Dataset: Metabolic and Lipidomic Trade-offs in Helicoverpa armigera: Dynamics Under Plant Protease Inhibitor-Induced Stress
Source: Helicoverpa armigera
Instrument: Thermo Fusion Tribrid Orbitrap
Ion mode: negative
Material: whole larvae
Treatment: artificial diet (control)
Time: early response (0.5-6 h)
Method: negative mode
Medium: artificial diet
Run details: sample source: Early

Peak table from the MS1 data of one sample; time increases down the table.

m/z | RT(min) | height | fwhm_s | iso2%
374.132 | 6.90 | 1.7e4 | 11 | -
651.388 | 6.90 | 1.7e4 | 11 | -
423.145 | 6.90 | 1.5e4 | 9 | -
433.112 | 6.90 | 1.5e4 | 9 | -
681.449 | 6.90 | 1.4e4 | 20 | -
763.270 | 6.90 | 1.3e4 | 16 | -
527.182 | 6.90 | 1.2e4 | 11 | -
683.467 | 6.90 | 1.2e4 | 9 | -
728.496 | 6.90 | 1.2e4 | 20 | -
431.112 | 6.90 | 1.1e4 | 9 | -
1079.446 | 6.90 | 1.1e4 | 36 | -
430.113 | 6.90 | 1.1e4 | 12 | -
594.854 | 6.90 | 8.9e3 | 16 | -
514.374 | 6.90 | 8.9e3 | 11 | -
769.500 | 6.93 | 1.6e4 | 18 | -
663.157 | 6.93 | 9.5e3 | 14 | -
459.195 | 6.93 | 8.8e3 | 12 | -
1147.433 | 6.93 | 8.4e3 | 30 | -
353.269 | 6.96 | 5.2e4 | 20 | -
400.155 | 6.96 | 5.2e4 | 18 | -
599.395 | 6.96 | 4.6e4 | 16 | -
943.471 | 6.96 | 3.1e4 | 28 | -
768.482 | 6.96 | 1.7e4 | 36 | -
1011.459 | 6.96 | 1.7e4 | 34 | -
384.161 | 6.96 | 1.6e4 | 16 | -
301.238 | 6.96 | 1.6e4 | 20 | -
763.536 | 6.96 | 1.1e4 | 12 | -
323.220 | 6.96 | 1.1e4 | 12 | -
447.332 | 6.96 | 1.1e4 | 18 | -
443.897 | 6.96 | 1.0e4 | 84 | -
743.383 | 6.96 | 8.7e3 | 18 | -
702.514 | 6.99 | 4.8e4 | 23 | -
824.470 | 6.99 | 9.5e3 | 14 | -
805.456 | 6.99 | 8.4e3 | 12 | -
308.916 | 7.02 | 3.1e4 | 199 | -
508.340 | 7.02 | 2.4e4 | 16 | -
668.392 | 7.02 | 9.9e3 | 11 | -
439.888 | 7.05 | 1.7e4 | 207 | -
875.531 | 7.08 | 2.3e4 | 12 | -
596.393 | 7.08 | 1.7e4 | 16 | -
